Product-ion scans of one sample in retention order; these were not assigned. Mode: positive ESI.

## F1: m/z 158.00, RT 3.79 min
125.0028   100 | 97.0082   50 | 106.9924   29 | 78.9977   15 | 139.0182   5 | 148.0184   4

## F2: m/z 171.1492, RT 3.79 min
171.1494   100 | 89.0716   58 | 72.0452   56 | 83.0862   15 | 55.0552   10 | 148.0187   8 | 97.0083   7 | 69.0706   5 | 130.0081   4 | 126.9557   4

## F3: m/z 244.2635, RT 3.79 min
244.2637   100 | 62.0609   17 | 57.0708   13 | 71.0863   9 | 85.1017   4 | 67.0913   3

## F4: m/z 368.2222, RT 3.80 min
216.0657   100 | 368.2222   57 | 258.1127   53 | 284.1285   28 | 69.0707   20 | 107.0498   11 | 230.0808   10 | 148.0757   5 | 244.0974   4 | 55.0549   3

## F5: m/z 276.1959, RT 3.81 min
276.1962   100 | 124.0396   56 | 138.0551   14 | 166.0862   12 | 69.0708   10 | 192.1024   9 | 152.0709   6 | 164.0708   3

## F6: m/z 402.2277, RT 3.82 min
384.2172   100 | 402.2279   66 | 204.0656   45 | 163.1489   43 | 107.0499   37 | 136.0758   37 | 366.2053   34 | 107.0859   25 | 121.1013   25 | 121.0288   25

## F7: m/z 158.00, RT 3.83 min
125.0029   100 | 97.0082   50 | 106.9925   26 | 78.9978   14 | 148.0186   4 | 139.0184   4 | 102.0919   3

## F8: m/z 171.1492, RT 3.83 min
171.1493   100 | 89.0716   63 | 72.0452   62 | 83.0862   18 | 55.0551   11 | 97.0082   9 | 69.0707   7 | 148.0188   7 | 66.0960   6 | 126.9554   4

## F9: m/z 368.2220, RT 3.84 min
216.0658   100 | 368.2227   69 | 258.1124   51 | 284.1279   32 | 69.0707   22 | 107.0497   10 | 230.0813   5

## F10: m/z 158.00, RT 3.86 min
125.0028   100 | 97.0082   48 | 106.9924   28 | 78.9978   14 | 139.0183   4

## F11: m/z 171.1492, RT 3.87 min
171.1494   100 | 89.0716   62 | 72.0452   58 | 83.0863   16 | 55.0551   10 | 148.0186   8 | 69.0707   6 | 97.0080   5 | 130.0080   4 | 144.9663   4

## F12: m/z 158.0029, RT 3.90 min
125.0029   100 | 97.0082   49 | 106.9924   28 | 78.9977   16 | 139.0185   4 | 148.0187   4 | 158.0032   3 | 102.0920   3

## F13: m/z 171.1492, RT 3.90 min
171.1493   100 | 89.0716   60 | 72.0452   55 | 83.0862   15 | 55.0552   10 | 148.0186   6 | 97.0080   5 | 69.0706   3 | 144.9660   3 | 88.9531   3

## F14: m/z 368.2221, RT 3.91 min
368.2222   100 | 216.0657   59 | 258.1129   16 | 230.0811   11 | 284.1285   9 | 69.0708   7 | 107.0496   5 | 65.9612   5 | 244.0971   4 | 65.9576   2

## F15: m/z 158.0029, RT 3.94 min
125.0028   100 | 97.0082   48 | 106.9924   26 | 78.9977   15 | 139.0182   5 | 148.0184   4

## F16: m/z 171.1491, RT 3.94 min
171.1493   100 | 89.0716   58 | 72.0451   54 | 83.0863   13 | 55.0551   10 | 97.0080   5 | 148.0183   5 | 120.0240   3 | 126.9556   3 | 130.0082   3

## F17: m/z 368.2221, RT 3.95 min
368.2223   100 | 216.0658   51 | 230.0811   16 | 258.1126   13 | 69.0707   9 | 284.1281   9 | 107.0497   5 | 244.0972   4 | 148.0758   3 | 162.0555   2

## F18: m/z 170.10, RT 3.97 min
170.0966   100 | 128.9510   20 | 93.0579   20 | 146.9615   18 | 92.0501   13 | 55.9353   4 | 88.9691   3 | 153.0699   2 | 70.9587   1 | 114.9719   1

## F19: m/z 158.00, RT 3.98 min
125.0029   100 | 97.0082   46 | 106.9924   28 | 78.9977   14 | 139.0183   5 | 148.0188   4 | 158.0031   3

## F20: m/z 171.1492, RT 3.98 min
171.1494   100 | 72.0452   66 | 89.0716   62 | 83.0863   14 | 55.0551   12 | 148.0187   7 | 69.0707   5 | 97.0083   5 | 94.0611   4 | 93.0577   3

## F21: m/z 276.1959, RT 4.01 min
276.1962   100 | 124.0397   45 | 166.0865   11 | 138.0551   9 | 69.0706   7 | 192.1020   6 | 152.0710   6

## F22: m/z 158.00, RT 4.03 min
125.0028   100 | 97.0081   52 | 106.9924   26 | 78.9977   15 | 139.0182   4

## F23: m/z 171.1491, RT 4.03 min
171.1493   100 | 89.0716   64 | 72.0452   58 | 83.0862   15 | 55.0551   10 | 148.0183   7 | 97.0081   6 | 126.9556   3 | 94.0611   3 | 69.0705   3

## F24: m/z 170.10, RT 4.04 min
170.0965   100 | 128.9510   21 | 93.0579   20 | 146.9615   19 | 92.0501   13 | 55.9353   4 | 88.9689   3 | 146.9802   3 | 128.9714   1 | 65.0393   1

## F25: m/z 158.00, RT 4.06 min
125.0028   100 | 97.0082   48 | 106.9924   29 | 78.9977   15 | 139.0183   5 | 148.0188   4

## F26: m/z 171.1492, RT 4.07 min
171.1493   100 | 89.0716   63 | 72.0452   56 | 83.0863   14 | 55.0551   9 | 148.0185   6 | 97.0079   4 | 69.0706   3 | 67.0212   3 | 126.9554   3

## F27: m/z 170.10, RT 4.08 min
170.0966   100 | 128.9510   29 | 146.9615   21 | 93.0579   21 | 92.0501   13 | 55.9353   5 | 146.9802   3 | 88.9692   3

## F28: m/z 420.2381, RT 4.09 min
175.1483   100 | 420.2383   74 | 384.2184   71 | 203.1440   49 | 402.2263   48 | 136.0756   37 | 133.1013   24 | 119.0860   23 | 69.0707   20 | 121.1017   10

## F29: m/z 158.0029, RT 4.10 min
125.0028   100 | 97.0082   47 | 106.9924   27 | 78.9977   14 | 139.0183   4 | 148.0188   3

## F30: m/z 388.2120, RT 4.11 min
370.2014   100 | 352.1910   62 | 136.0760   54 | 235.1334   41 | 342.2079   24 | 111.0810   21 | 107.0497   20 | 217.1229   19 | 167.1439   17 | 97.1018   9

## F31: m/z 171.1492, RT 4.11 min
171.1493   100 | 89.0716   62 | 72.0452   55 | 83.0862   13 | 55.0551   10 | 97.0081   7 | 148.0185   6 | 69.0706   3 | 126.9555   3 | 92.0500   3

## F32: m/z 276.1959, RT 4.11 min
276.1961   100 | 124.0396   32 | 138.0551   11 | 69.0707   4 | 166.0863   4 | 152.0705   3 | 192.1029   3

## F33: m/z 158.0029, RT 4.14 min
125.0028   100 | 97.0081   54 | 106.9924   31 | 78.9977   16 | 139.0182   5 | 148.0185   4 | 102.0919   3

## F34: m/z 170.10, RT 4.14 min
170.0965   100 | 128.9509   27 | 146.9615   25 | 93.0578   20 | 92.0501   14 | 55.9353   6 | 88.9689   4 | 146.9802   4 | 65.0395   2 | 114.9716   1

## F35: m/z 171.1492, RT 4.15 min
171.1494   100 | 72.0452   59 | 89.0716   56 | 83.0863   14 | 55.0551   11 | 148.0185   8 | 97.0082   5 | 69.0706   3 | 107.0861   2 | 130.0081   2

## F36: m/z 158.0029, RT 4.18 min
125.0028   100 | 97.0081   50 | 106.9924   26 | 78.9977   15 | 139.0183   4 | 148.0186   4

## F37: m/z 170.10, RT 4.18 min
170.0965   100 | 128.9510   26 | 146.9615   25 | 93.0578   22 | 92.0501   13 | 55.9353   4 | 146.9804   3 | 88.9689   3 | 70.9590   1 | 128.9711   1

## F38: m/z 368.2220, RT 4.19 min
368.2223   100 | 216.0658   37 | 230.0813   13 | 258.1126   6 | 69.0707   6 | 244.0971   4 | 107.0497   3 | 284.1281   3 | 148.0759   2 | 162.0550   1

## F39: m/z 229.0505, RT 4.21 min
229.0506   100 | 65.9606   22 | 99.0081   5 | 77.0164   3 | 85.0460   3 | 77.0568   2

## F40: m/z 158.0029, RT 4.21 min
125.0028   100 | 97.0082   48 | 106.9925   26 | 78.9978   15 | 139.0186   5 | 148.0187   3 | 102.0920   3

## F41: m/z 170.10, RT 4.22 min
170.0965   100 | 128.9510   28 | 146.9615   24 | 93.0579   22 | 92.0501   15 | 55.9353   6 | 146.9805   3 | 88.9690   3 | 114.9720   2 | 105.9556   1

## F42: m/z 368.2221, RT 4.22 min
368.2222   100 | 216.0657   39 | 230.0811   12 | 258.1122   7 | 69.0707   5 | 284.1285   4 | 244.0969   3 | 107.0496   3 | 148.0758   3 | 162.0551   1

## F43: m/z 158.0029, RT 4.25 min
125.0028   100 | 97.0082   49 | 106.9924   28 | 78.9978   15 | 139.0183   5 | 148.0188   4

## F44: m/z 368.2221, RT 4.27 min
368.2224   100 | 216.0657   37 | 230.0814   14 | 258.1121   6 | 69.0706   5 | 244.0971   4 | 107.0496   4 | 284.1287   3 | 148.0755   1 | 162.0557   1

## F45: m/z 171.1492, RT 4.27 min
171.1493   100 | 89.0716   62 | 72.0452   57 | 83.0863   13 | 55.0551   11 | 148.0183   6 | 97.0082   5 | 69.0706   4 | 125.0965   4 | 120.0238   3

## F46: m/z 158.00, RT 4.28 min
125.0028   100 | 97.0082   54 | 106.9924   28 | 78.9977   14 | 139.0182   5 | 148.0186   4 | 102.0918   3

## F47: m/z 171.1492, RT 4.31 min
171.1494   100 | 89.0716   59 | 72.0452   58 | 83.0863   16 | 55.0552   9 | 148.0184   7 | 97.0081   6 | 69.0706   3 | 126.9556   3

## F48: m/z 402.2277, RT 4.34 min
384.2169   100 | 366.2064   69 | 136.0759   44 | 69.0707   41 | 249.1486   40 | 107.0497   18 | 134.0600   16 | 91.0550   15 | 107.0861   14 | 111.0809   14

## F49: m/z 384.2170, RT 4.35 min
384.2171   100 | 366.2066   85 | 107.0496   53 | 136.0758   30 | 249.1486   30 | 69.0707   20 | 216.0658   17 | 248.0555   13 | 134.0602   11 | 296.1287   10

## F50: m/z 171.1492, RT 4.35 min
171.1493   100 | 89.0716   71 | 72.0452   59 | 83.0862   16 | 55.0551   12 | 97.0082   5 | 148.0191   5 | 144.9662   3 | 69.0707   3

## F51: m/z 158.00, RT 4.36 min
125.0029   100 | 97.0082   45 | 106.9925   28 | 78.9978   13 | 148.0187   4 | 139.0184   4

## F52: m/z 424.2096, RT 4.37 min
406.1994   100 | 424.2096   75 | 378.2032   16

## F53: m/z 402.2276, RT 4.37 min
384.2173   100 | 366.2068   62 | 249.1486   50 | 136.0757   41 | 69.0707   33 | 107.0497   26 | 134.0604   19 | 356.2223   15 | 111.0806   13 | 119.0495   13

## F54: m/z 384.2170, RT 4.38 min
384.2175   100 | 366.2067   82 | 107.0497   47 | 136.0759   27 | 249.1488   25 | 69.0707   14 | 216.0657   14 | 248.0554   10 | 296.1279   10 | 134.0604   10

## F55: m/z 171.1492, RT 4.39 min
171.1494   100 | 72.0452   61 | 89.0716   60 | 83.0863   14 | 55.0551   10 | 148.0182   5 | 97.0083   5 | 69.0706   4 | 126.9557   3 | 130.0083   3

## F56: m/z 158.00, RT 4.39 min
125.0028   100 | 97.0082   51 | 106.9925   29 | 78.9978   17 | 139.0184   5 | 148.0187   4 | 102.0920   3

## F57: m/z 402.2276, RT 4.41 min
384.2173   100 | 366.2069   66 | 136.0759   45 | 249.1488   37 | 69.0708   28 | 107.0493   17 | 181.1588   13 | 356.2218   12 | 111.0807   10 | 231.1384   9

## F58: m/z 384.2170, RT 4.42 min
384.2172   100 | 366.2066   78 | 107.0496   49 | 136.0759   27 | 249.1486   27 | 69.0707   18 | 216.0662   11 | 134.0601   11 | 248.0554   10 | 262.1804   9

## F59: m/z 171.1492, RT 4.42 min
171.1494   100 | 72.0452   61 | 89.0716   56 | 83.0862   15 | 55.0551   11 | 97.0082   5 | 148.0187   5 | 130.0081   3 | 87.0446   3 | 69.0708   3

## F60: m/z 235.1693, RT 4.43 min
235.1695   100 | 57.0708   17 | 179.1070   12 | 123.0444   1

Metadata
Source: Epicoccum nigrum
MS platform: Q Exactive Plus
Preparation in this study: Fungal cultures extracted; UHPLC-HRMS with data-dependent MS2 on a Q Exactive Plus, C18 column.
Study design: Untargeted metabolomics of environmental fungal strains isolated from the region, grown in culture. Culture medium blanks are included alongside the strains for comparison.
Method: UHPLC-HRMS ddMS2 C18 Q Exactive Plus
Project: environmental fungi dataset 01
